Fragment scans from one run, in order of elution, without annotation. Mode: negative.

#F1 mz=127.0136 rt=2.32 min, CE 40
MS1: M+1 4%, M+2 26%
> 40 %: m/z 127.0135
10–40 %: m/z 86.0235
≤ 10 %: m/z 55.0178 / 71.0127 / 74.9274 / 82.9884 / 86.0800 / 99.0073 / 100.0391 / 109.9479

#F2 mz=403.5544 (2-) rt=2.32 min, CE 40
> 40 %: m/z 78.9578 / 220.7798 / 267.2324
10–40 %: m/z 56.5744 / 85.2662 / 107.6851 / 134.0459 / 152.9946 / 232.9015 / 243.8813 / 297.8033 / 718.1439 / 766.7595

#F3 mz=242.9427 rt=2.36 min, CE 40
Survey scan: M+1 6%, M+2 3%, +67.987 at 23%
> 40 %: m/z 146.9599 / 174.9551
10–40 %: m/z 118.9653 / 122.8930
≤ 10 %: m/z 76.0259 / 103.9189 / 116.9276

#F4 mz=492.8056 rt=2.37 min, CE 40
> 40 %: m/z 90.0328 / 224.8601 / 267.2330 / 356.8325 / 375.0262 / 381.8606 / 399.8679

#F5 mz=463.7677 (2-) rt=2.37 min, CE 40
> 40 %: m/z 267.2326
10–40 %: m/z 148.9317 / 218.4176 / 218.4762 / 218.5142 / 224.7959 / 224.8173 / 283.8002
≤ 10 %: m/z 78.9574 / 94.7472 / 117.9534 / 203.5985 / 215.8083 / 218.4618 / 230.2827 / 264.3997 / 591.9504

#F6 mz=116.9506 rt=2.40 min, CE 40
> 40 %: m/z 99.9246
10–40 %: m/z 100.9247

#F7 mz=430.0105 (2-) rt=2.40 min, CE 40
> 40 %: m/z 78.9578 / 219.2766
10–40 %: m/z 84.3400 / 92.3818 / 168.5361 / 219.2499 / 428.0261
≤ 10 %: m/z 71.7776

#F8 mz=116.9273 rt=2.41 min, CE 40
> 40 %: m/z 116.9276
10–40 %: m/z 99.9245
≤ 10 %: m/z 100.9248

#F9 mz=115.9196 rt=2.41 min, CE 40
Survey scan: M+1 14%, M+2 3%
> 40 %: m/z 99.9246 / 115.9197
≤ 10 %: m/z 73.0281 / 100.9254

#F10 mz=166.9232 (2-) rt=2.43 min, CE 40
> 40 %: m/z 132.8667 / 138.9279 / 220.8733
10–40 %: m/z 117.9270 / 137.8907 / 148.8986 / 166.9232 / 184.9197
≤ 10 %: m/z 87.0032 / 105.7883 / 109.3332 / 122.9036 / 153.0372 / 154.5406

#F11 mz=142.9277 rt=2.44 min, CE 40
> 40 %: m/z 75.0076 / 113.9247

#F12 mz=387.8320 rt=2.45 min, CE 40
> 40 %: m/z 99.9247 / 133.0297 / 219.0948 / 219.1419 / 224.8097 / 276.7610

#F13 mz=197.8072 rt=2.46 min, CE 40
> 40 %: m/z 103.9191 / 162.8382 / 197.8073
10–40 %: m/z 122.8930 / 123.9007 / 141.9115 / 160.8412 / 169.9068
≤ 10 %: m/z 61.9869 / 78.9576 / 87.9240 / 98.9553 / 103.9393 / 103.9751 / 108.9135 / 108.9343 / 112.9845 / 113.9545 / 114.9506 / 135.9010 / 141.9485 / 142.9458 / 153.9124 / 154.9456 / 170.9411 / 183.9120

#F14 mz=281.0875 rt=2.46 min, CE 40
> 40 %: m/z 103.9190 / 115.9193 / 150.0419 / 164.9301 / 174.8783 / 220.2384 / 220.2646
10–40 %: m/z 65.8955 / 100.9325 / 130.8879 / 212.8214 / 243.8832

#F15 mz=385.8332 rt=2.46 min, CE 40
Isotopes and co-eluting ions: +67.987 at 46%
> 40 %: m/z 62.4714 / 92.3245 / 133.6301 / 192.6120 / 219.1318 / 224.8130 / 245.3822 / 300.5973

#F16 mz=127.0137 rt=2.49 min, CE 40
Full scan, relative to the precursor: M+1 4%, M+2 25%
> 40 %: m/z 127.0136
10–40 %: m/z 86.0233 / 100.0391
≤ 10 %: m/z 50.0339 / 82.0288 / 83.0485 / 85.0283 / 115.8930

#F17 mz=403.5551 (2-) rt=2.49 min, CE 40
> 40 %: m/z 78.9578 / 219.4458 / 267.2319
10–40 %: m/z 58.4476 / 101.4922 / 134.0465 / 135.4641 / 142.7549 / 152.9955 / 188.1757 / 197.4373 / 258.5974 / 261.8907 / 613.3260 / 763.6667

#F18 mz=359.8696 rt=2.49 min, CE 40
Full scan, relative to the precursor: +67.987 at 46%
> 40 %: m/z 58.0714 / 87.9238 / 109.1050 / 291.8854

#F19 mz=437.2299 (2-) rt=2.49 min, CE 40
> 40 %: m/z 221.1947 / 269.2124
10–40 %: m/z 95.6815 / 100.5106 / 206.8251 / 216.5744 / 231.9926 / 246.6582 / 472.9069 / 692.1157

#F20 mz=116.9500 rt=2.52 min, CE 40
> 40 %: m/z 99.9246
≤ 10 %: m/z 100.9246 / 116.9484

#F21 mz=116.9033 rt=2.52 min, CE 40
> 40 %: m/z 99.9245
≤ 10 %: m/z 100.9247 / 116.9020

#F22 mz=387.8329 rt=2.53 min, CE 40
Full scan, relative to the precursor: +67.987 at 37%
> 40 %: m/z 218.2193
10–40 %: m/z 99.9244 / 218.1940 / 310.2898 / 343.6629

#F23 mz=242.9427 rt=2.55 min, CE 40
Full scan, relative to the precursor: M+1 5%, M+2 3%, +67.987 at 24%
> 40 %: m/z 146.9596 / 174.9552
10–40 %: m/z 118.9652
≤ 10 %: m/z 116.9273 / 122.8929 / 155.0450 / 206.8248

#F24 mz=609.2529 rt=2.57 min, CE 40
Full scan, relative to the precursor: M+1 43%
> 40 %: m/z 128.0341 / 220.1974 / 609.2552
10–40 %: m/z 96.0691 / 171.8190 / 220.1717

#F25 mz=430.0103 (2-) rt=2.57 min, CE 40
> 40 %: m/z 78.9578
10–40 %: m/z 198.0148 / 219.8762 / 219.9028 / 254.9671 / 337.3431 / 781.0827
≤ 10 %: m/z 65.0387 / 78.5106 / 85.9037 / 130.4732

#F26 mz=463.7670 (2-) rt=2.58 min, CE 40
> 40 %: m/z 267.2327
10–40 %: m/z 75.3642 / 78.9574 / 87.0406 / 115.4733 / 119.9143 / 148.4406 / 156.5361 / 218.4468 / 224.8188 / 283.7997 / 340.1700 / 377.5666 / 413.7852
≤ 10 %: m/z 101.5373 / 218.3907

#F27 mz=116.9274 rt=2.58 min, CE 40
> 40 %: m/z 116.9276
10–40 %: m/z 99.9245
≤ 10 %: m/z 73.0282 / 100.9247

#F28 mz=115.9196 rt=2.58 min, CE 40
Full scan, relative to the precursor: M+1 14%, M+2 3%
> 40 %: m/z 99.9246 / 115.9197
≤ 10 %: m/z 73.0281 / 99.9045 / 100.9250

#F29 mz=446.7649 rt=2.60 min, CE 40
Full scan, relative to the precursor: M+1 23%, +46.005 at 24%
> 40 %: m/z 220.3517 / 220.3780
10–40 %: m/z 54.2618 / 64.8636 / 89.0196 / 107.6791 / 130.3416 / 165.5521 / 203.2279 / 292.3174

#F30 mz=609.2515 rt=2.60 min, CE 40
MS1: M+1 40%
> 40 %: m/z 128.0341 / 221.4313 / 609.2534
10–40 %: m/z 53.4518 / 64.1310 / 105.1469 / 110.7210 / 174.8109 / 241.5159

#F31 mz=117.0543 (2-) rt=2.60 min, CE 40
> 40 %: m/z 99.9245
10–40 %: m/z 73.0282 / 100.9247
≤ 10 %: m/z 218.8676

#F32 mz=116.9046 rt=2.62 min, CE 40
> 40 %: m/z 99.9245
≤ 10 %: m/z 73.0282 / 100.9248 / 116.9018

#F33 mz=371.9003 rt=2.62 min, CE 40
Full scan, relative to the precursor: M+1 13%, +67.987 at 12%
> 40 %: m/z 103.9190 / 221.0882 / 235.9256
10–40 %: m/z 102.9949 / 146.9379 / 270.9062 / 283.2230

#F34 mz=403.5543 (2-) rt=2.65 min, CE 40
> 40 %: m/z 78.9577 / 218.9048 / 267.2330
10–40 %: m/z 70.7897 / 101.0753 / 134.0459 / 167.3625 / 171.0366 / 189.0078 / 243.8814 / 289.8867 / 303.4463 / 466.1666

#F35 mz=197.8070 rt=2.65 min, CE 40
> 40 %: m/z 103.9189 / 162.8380 / 197.8072
10–40 %: m/z 122.8928 / 123.9008 / 141.9112 / 160.8411 / 169.9064
≤ 10 %: m/z 61.9869 / 64.0378 / 72.0843 / 87.9241 / 91.9381 / 98.9551 / 101.9233 / 103.9749 / 108.9138 / 108.9343 / 114.9503 / 126.9506 / 135.9002 / 141.9487 / 142.0171 / 142.9451 / 183.9125

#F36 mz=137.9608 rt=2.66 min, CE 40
> 40 %: m/z 110.8939 / 111.0072
10–40 %: m/z 108.0205

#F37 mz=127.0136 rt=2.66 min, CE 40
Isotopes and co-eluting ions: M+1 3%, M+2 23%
> 40 %: m/z 127.0134
10–40 %: m/z 86.0235
≤ 10 %: m/z 60.0585 / 71.0124 / 99.0075 / 100.0388 / 112.0157

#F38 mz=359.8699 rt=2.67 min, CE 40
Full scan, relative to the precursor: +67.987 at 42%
> 40 %: m/z 73.2063 / 173.7001 / 223.7152
10–40 %: m/z 67.7294 / 102.3661

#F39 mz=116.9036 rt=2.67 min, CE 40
> 40 %: m/z 99.9246
≤ 10 %: m/z 73.0282 / 100.9247 / 116.9008

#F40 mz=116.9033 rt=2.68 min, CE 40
> 40 %: m/z 99.9245
10–40 %: m/z 100.9246
≤ 10 %: m/z 73.0282 / 116.9021

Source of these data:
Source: Edwardsiella tarda
Instrument: Agilent 6470A
Strain: ATCC 15947
Treatment: control (no arginine)
Medium: M9 minimal medium
Time: 5 h
Material: Bacterial cells
Run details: sample source: Wild-type
Dataset: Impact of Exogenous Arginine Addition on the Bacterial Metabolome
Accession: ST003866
